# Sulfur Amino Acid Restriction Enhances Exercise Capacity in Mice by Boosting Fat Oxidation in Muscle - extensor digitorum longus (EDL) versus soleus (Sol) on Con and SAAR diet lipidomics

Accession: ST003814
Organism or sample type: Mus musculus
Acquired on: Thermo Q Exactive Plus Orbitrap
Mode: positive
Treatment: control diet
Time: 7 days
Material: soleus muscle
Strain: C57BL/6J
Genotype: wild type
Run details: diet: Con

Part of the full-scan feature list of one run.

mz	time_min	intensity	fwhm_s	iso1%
385.237	7.42	3.4e5	7	-
338.276	7.42	3.0e5	6	-
678.442	7.42	2.8e5	7	-
452.337	7.42	2.8e5	27	-
319.283	7.42	2.5e5	6	-
309.278	7.44	9.0e5	11	-
291.268	7.44	8.6e5	10	-
275.237	7.44	8.4e5	14	-
426.321	7.44	6.6e5	24	-
500.335	7.44	5.7e5	7	-
486.378	7.44	5.0e5	67	-
634.416	7.44	4.8e5	18	-
660.489	7.44	4.1e5	11	-
365.289	7.44	2.7e5	8	-
752.515	7.44	2.6e5	7	-
530.405	7.44	2.5e5	87	-
287.200	7.47	1.9e6	59	22
440.337	7.47	1.3e6	11	24
329.174	7.47	1.0e6	13	-
376.284	7.47	8.9e5	7	-
344.243	7.47	6.5e5	33	-
472.363	7.47	5.9e5	75	-
616.463	7.47	4.8e5	13	-
322.237	7.47	4.7e5	8	-
364.284	7.47	4.7e5	11	-
392.315	7.47	4.4e5	10	-
486.319	7.47	4.3e5	6	-
382.316	7.47	3.7e5	17	-
584.415	7.47	2.5e5	34	-
354.263	7.49	2.5e6	11	26
307.263	7.49	1.6e6	18	23
406.331	7.49	6.4e5	13	-
403.201	7.49	5.3e5	8	-
708.489	7.49	4.2e5	8	-
326.277	7.49	3.0e5	18	-
510.415	7.49	2.8e5	75	-
275.164	7.51	2.4e6	10	18
376.232	7.51	1.6e6	14	18
358.295	7.51	1.5e6	11	18
267.174	7.51	1.4e6	10	-
267.232	7.51	8.6e5	15	19
366.263	7.51	7.2e5	8	-
284.177	7.51	6.5e5	8	-
572.436	7.51	6.0e5	14	-
257.153	7.51	3.9e5	43	-
286.188	7.51	3.7e5	32	-
964.714	7.51	3.7e5	10	-
496.399	7.51	3.3e5	59	-
270.193	7.51	2.7e5	10	-
315.156	7.53	2.3e6	8	15
327.078	7.53	2.0e6	10	21
338.232	7.53	1.4e6	10	-
483.271	7.53	1.3e6	11	21
309.326	7.53	7.9e5	8	-
461.289	7.53	7.1e5	13	30
380.279	7.53	5.5e5	8	-
664.463	7.53	4.7e5	10	-
342.300	7.53	3.4e5	17	-
419.242	7.53	3.2e5	32	-
263.128	7.53	2.8e5	10	-
314.183	7.53	2.7e5	15	-
392.279	7.56	2.5e6	10	20
301.179	7.56	1.1e6	14	21
309.242	7.56	8.2e5	39	-
362.268	7.56	6.4e5	10	-
307.094	7.56	5.4e5	8	-
363.251	7.56	3.7e5	36	-
321.263	7.56	2.8e5	10	-
326.378	7.58	2.2e6	10	24
446.326	7.58	1.7e6	10	27
416.336	7.58	1.1e6	13	21
327.159	7.58	1.1e6	8	-
263.200	7.58	7.7e5	99	-
528.410	7.58	7.1e5	11	-
425.326	7.58	6.1e5	13	-
288.253	7.58	5.4e5	13	-
347.255	7.58	4.2e5	15	-
295.310	7.58	3.3e5	7	-
282.279	7.60	8.9e5	11	-
620.436	7.60	8.9e5	10	33
348.238	7.60	7.2e5	10	-
436.240	7.60	6.2e5	15	-
471.214	7.60	4.2e5	11	-
344.185	7.60	3.6e5	7	-
300.289	7.60	3.5e5	7	-
420.308	7.60	3.2e5	11	-
317.151	7.60	3.0e5	7	-
338.240	7.60	2.7e5	11	-
407.277	7.60	2.6e5	29	-
325.273	7.63	1.4e6	21	-
484.384	7.63	8.8e5	11	-
428.336	7.63	8.0e5	66	23
335.258	7.63	5.9e5	57	-
397.294	7.63	4.3e5	38	-
854.583	7.63	4.2e5	8	-
422.224	7.63	4.0e5	15	-
738.391	7.63	2.8e5	15	-
360.274	7.63	2.7e5	21	-
298.346	7.65	1.4e6	11	23
576.410	7.65	1.1e6	11	28
251.237	7.65	5.4e5	11	-
424.378	7.65	5.3e5	14	-
410.362	7.65	3.7e5	15	-
526.410	7.65	3.3e5	63	-
427.268	7.65	2.9e5	33	-
346.258	7.65	2.8e5	14	-
371.221	7.65	2.6e5	8	-
371.326	7.67	1.7e6	10	22
319.262	7.67	6.5e5	21	-
810.557	7.67	6.0e5	10	56
707.282	7.67	5.7e5	7	-
381.109	7.67	4.3e5	7	-
268.263	7.67	3.8e5	8	-
366.336	7.67	3.1e5	7	-
442.258	7.70	2.3e6	8	32
388.211	7.70	1.4e6	8	22
498.400	7.70	1.1e6	11	23
440.358	7.70	9.8e5	24	21
386.326	7.70	8.5e5	14	-
343.154	7.70	7.0e5	8	-
416.243	7.70	4.9e5	7	-
674.504	7.70	4.0e5	8	-
468.309	7.70	3.3e5	7	-
430.258	7.70	2.9e5	7	-
532.384	7.72	9.4e5	11	24
264.135	7.72	5.6e5	10	-
257.190	7.72	5.4e5	18	-
339.193	7.72	5.2e5	22	-
311.201	7.72	3.4e5	14	-
327.195	7.72	2.9e5	20	-
270.315	7.74	2.5e6	11	19
766.530	7.74	1.0e6	10	47
413.229	7.74	6.4e5	8	-
360.237	7.74	6.4e5	10	-
367.320	7.74	3.4e5	11	-
630.478	7.74	3.2e5	10	-
299.141	7.74	3.1e5	7	-
279.174	7.74	2.9e5	8	-
369.203	7.77	1.1e6	8	-
360.216	7.77	1.1e6	8	-
336.253	7.77	5.7e5	14	-
343.190	7.77	5.2e5	10	-
540.425	7.77	2.5e5	78	-
442.352	7.79	1.9e6	11	27
352.248	7.79	1.5e6	13	18
722.504	7.79	1.5e6	10	37
341.208	7.79	9.9e5	15	-
546.285	7.79	8.6e5	14	38
384.347	7.79	8.3e5	13	-
488.358	7.79	7.5e5	14	-
531.271	7.79	7.0e5	8	37
396.331	7.79	5.8e5	11	-
359.159	7.79	4.9e5	8	-
407.315	7.79	4.7e5	17	-
250.188	7.79	4.5e5	7	-
360.253	7.79	3.6e5	6	-
327.289	7.79	3.1e5	25	-
551.240	7.79	2.8e5	10	-
325.213	7.79	2.6e5	8	-
651.365	7.81	2.4e6	7	41
629.383	7.81	2.2e6	7	47
426.393	7.81	1.2e6	11	26
361.270	7.81	1.1e6	10	-
438.393	7.81	1.0e6	10	-
497.317	7.81	9.7e5	18	26
309.159	7.81	9.4e5	10	23
341.352	7.81	8.7e5	11	-
414.300	7.81	8.0e5	8	-
376.232	7.81	6.0e5	10	-
308.151	7.81	5.7e5	10	-
402.357	7.81	4.9e5	10	-
383.315	7.81	4.5e5	22	-
375.252	7.81	3.9e5	14	-
372.346	7.81	3.7e5	17	-
655.396	7.81	3.5e5	6	-
398.362	7.81	3.0e5	29	-
430.352	7.81	2.6e5	76	-
820.598	7.81	2.6e5	7	-
412.378	7.84	1.0e6	11	27
446.324	7.84	9.7e5	10	23
586.452	7.84	5.5e5	10	-
363.206	7.84	4.9e5	10	-
369.226	7.84	2.9e5	10	-
313.216	7.86	2.5e6	10	21
556.441	7.86	2.2e6	11	27
421.232	7.86	2.0e6	8	19
678.478	7.86	1.8e6	10	38
498.355	7.86	1.4e6	8	23
440.409	7.86	5.5e5	11	-
351.192	7.86	4.2e5	7	-
342.336	7.86	3.9e5	10	-
251.154	7.86	2.8e5	6	-
371.101	7.86	2.6e5	7	-
370.331	7.86	2.6e5	43	-
500.370	7.88	2.1e6	8	26
494.324	7.88	1.5e6	10	27
374.289	7.88	1.0e6	14	20
293.208	7.88	1.0e6	42	22
275.200	7.88	9.1e5	49	25
251.179	7.88	7.7e5	8	-
348.237	7.88	7.5e5	10	-
360.362	7.88	6.3e5	10	-
542.426	7.88	6.1e5	10	-
516.366	7.88	6.0e5	8	-
297.082	7.88	5.7e5	8	-
335.278	7.88	5.6e5	10	-
355.224	7.88	5.3e5	7	-
334.191	7.88	4.8e5	8	-
359.257	7.88	4.3e5	41	-
495.319	7.88	4.1e5	7	-
444.308	7.88	4.0e5	6	-
776.572	7.88	3.5e5	13	-
359.211	7.88	3.4e5	7	-
528.425	7.88	3.1e5	84	-
488.334	7.88	3.0e5	6	-
634.452	7.91	2.3e6	11	31
512.300	7.91	1.9e6	14	33
313.273	7.91	1.2e6	32	-
412.341	7.91	1.1e6	14	26
434.310	7.91	8.9e5	8	-
395.315	7.91	5.7e5	48	29
271.226	7.91	5.1e5	28	-
333.242	7.91	4.2e5	103	-
421.330	7.91	3.5e5	34	-
738.442	7.91	3.4e5	18	-
305.283	7.91	2.5e5	6	-
647.261	7.93	1.5e6	7	40
259.154	7.93	1.5e6	8	13
460.326	7.93	1.4e6	10	24
406.279	7.93	1.1e6	8	-
316.284	7.93	1.0e6	11	-
351.099	7.93	9.3e5	8	-
273.184	7.93	7.6e5	15	-
695.339	7.93	6.9e5	4	-
423.346	7.93	6.6e5	14	-
732.546	7.93	6.4e5	11	-
448.326	7.93	6.4e5	8	-
440.373	7.93	5.6e5	57	33
517.255	7.93	5.3e5	11	-
380.258	7.93	5.1e5	10	-
399.177	7.93	3.8e5	13	-
510.451	7.93	3.4e5	13	-
369.299	7.93	3.2e5	22	-
327.158	7.93	3.1e5	7	-
409.330	7.95	1.1e6	13	25
259.169	7.95	1.0e6	15	16
411.346	7.95	4.5e5	11	-
708.407	7.95	2.9e5	18	-
639.365	7.98	2.4e6	7	42
687.443	7.98	7.1e5	7	-
642.342	7.98	6.3e5	10	35
328.320	7.98	3.8e5	8	-
355.320	7.98	2.5e5	6	-
590.426	8.00	2.3e6	11	30
343.203	8.00	7.5e5	8	24
482.324	8.00	3.7e5	7	-
453.357	8.00	3.1e5	25	-
613.276	8.00	2.9e5	7	-
301.141	8.02	2.1e6	11	18
422.323	8.02	1.2e6	8	23
590.321	8.02	9.8e5	10	32
688.519	8.02	9.1e5	11	41
351.308	8.02	8.2e5	8	-
454.373	8.02	7.3e5	10	-
496.435	8.02	7.3e5	15	32
353.304	8.02	7.0e5	22	-
368.352	8.02	7.0e5	10	-
354.263	8.02	6.9e5	11	-
605.381	8.02	6.8e5	7	47
419.312	8.02	5.6e5	13	-
318.206	8.02	5.2e5	10	-
279.159	8.02	4.0e5	7	-
470.420	8.02	3.1e5	79	-
458.383	8.02	3.0e5	50	-
345.242	8.02	2.6e5	20	-
948.507	8.02	2.6e5	18	-
474.357	8.05	1.8e6	11	32
644.493	8.05	1.2e6	11	34
365.304	8.05	7.2e5	46	-
966.518	8.05	6.2e5	22	57
574.315	8.05	6.1e5	10	43
514.410	8.05	3.7e5	99	-
400.086	8.05	3.0e5	7	-
334.237	8.05	2.7e5	7	-
314.277	8.05	2.6e5	28	-
356.352	8.07	1.2e6	10	-
356.279	8.07	1.1e6	8	-
351.325	8.07	7.9e5	10	29
333.314	8.07	6.3e5	10	-
468.368	8.07	4.0e5	85	-
361.234	8.07	3.9e5	10	-
950.523	8.07	3.7e5	24	51
391.319	8.07	3.4e5	14	-
357.347	8.09	1.7e6	10	21
258.242	8.09	3.8e5	10	-
704.412	8.09	3.2e5	8	-
255.210	8.12	2.1e6	11	-
542.321	8.12	9.7e5	15	31
253.216	8.12	7.6e5	46	24
296.294	8.12	7.0e5	10	29
361.190	8.12	4.2e5	13	-
316.227	8.12	3.5e5	8	-
478.292	8.12	3.4e5	14	-
331.226	8.12	2.7e5	74	-
438.227	8.12	2.5e5	10	-
600.467	8.14	1.7e6	11	36
367.320	8.14	1.5e6	22	22
636.386	8.14	8.6e5	10	45
349.309	8.14	8.6e5	15	29
502.292	8.14	8.2e5	11	34
934.528	8.14	7.4e5	32	54
311.200	8.14	7.1e5	10	-
410.347	8.14	6.8e5	10	-
286.310	8.14	6.3e5	8	-
390.336	8.14	5.8e5	10	-
265.195	8.14	5.7e5	8	-
484.399	8.14	5.3e5	17	-
702.399	8.14	4.4e5	10	48
416.279	8.14	3.7e5	10	-
398.305	8.14	3.5e5	7	-
329.174	8.14	3.5e5	8	-
596.334	8.14	3.2e5	6	-
418.273	8.14	3.1e5	7	-
297.278	8.16	2.3e6	11	20
502.373	8.16	2.1e6	11	28
253.195	8.16	1.8e6	14	25
652.381	8.16	4.7e5	10	-
279.174	8.16	4.4e5	8	-
548.274	8.16	4.2e5	10	-
467.372	8.16	4.0e5	14	-
491.253	8.16	3.7e5	8	-
746.561	8.16	3.6e5	22	-
430.258	8.16	3.4e5	10	-
323.257	8.16	3.3e5	15	-
405.297	8.16	3.0e5	20	-
389.302	8.16	3.0e5	20	-
321.182	8.16	2.8e5	15	-
385.273	8.16	2.7e5	11	-
354.242	8.16	2.6e5	6	-
507.329	8.16	2.5e5	14	-
676.417	8.19	6.1e5	13	41
722.446	8.19	3.8e5	11	-
377.304	8.19	3.6e5	64	-
916.517	8.19	2.8e5	32	-
413.231	8.19	2.7e5	8	-
336.289	8.19	2.6e5	18	-
631.469	8.21	1.8e6	13	44
596.355	8.21	6.7e5	11	25
444.368	8.21	6.1e5	14	25
668.412	8.21	4.7e5	10	-
935.625	8.21	4.0e5	7	-
364.320	8.21	3.6e5	18	-
421.367	8.21	3.3e5	11	-
626.513	8.21	2.7e5	11	-
610.371	8.21	2.7e5	14	-
448.339	8.23	1.5e6	10	22
597.379	8.23	1.1e6	10	34
583.363	8.23	7.4e5	8	43
627.390	8.23	6.1e5	8	-
609.379	8.23	5.9e5	8	-
349.294	8.23	4.2e5	10	-
611.395	8.23	3.7e5	8	-
461.340	8.23	2.9e5	7	-
568.327	8.23	2.7e5	10	-
366.321	8.23	2.5e5	7	-
312.362	8.26	2.3e6	13	21
458.347	8.26	1.6e6	13	24
297.184	8.26	1.1e6	10	19
704.435	8.26	7.9e5	10	41
255.174	8.26	5.4e5	25	-
324.289	8.26	3.8e5	20	-
463.302	8.26	2.9e5	8	-
744.444	8.26	2.8e5	10	59
750.441	8.26	2.5e5	6	-
291.267	8.28	1.1e6	11	16
546.355	8.28	9.8e5	15	34
554.287	8.28	9.0e5	8	31
370.214	8.28	7.3e5	11	-
702.535	8.28	5.6e5	13	39
355.187	8.28	5.2e5	7	-
430.294	8.28	4.1e5	10	-
827.439	8.30	2.5e6	7	39
379.320	8.30	2.3e6	18	28
730.566	8.30	1.5e6	11	40
380.257	8.30	1.3e6	8	34
504.352	8.30	9.7e5	8	-
269.138	8.30	7.6e5	8	-
462.305	8.30	6.8e5	10	-
351.289	8.30	6.8e5	43	-
436.326	8.30	6.6e5	7	-
466.425	8.30	4.3e5	24	35
918.533	8.30	4.0e5	46	59
762.456	8.30	3.1e5	8	60
708.444	8.30	3.1e5	7	-
452.409	8.30	2.9e5	32	-
259.153	8.33	2.4e6	8	12
297.159	8.33	1.8e6	10	19
441.188	8.33	8.9e5	10	-
322.273	8.33	7.4e5	14	-
594.376	8.33	6.0e5	13	37
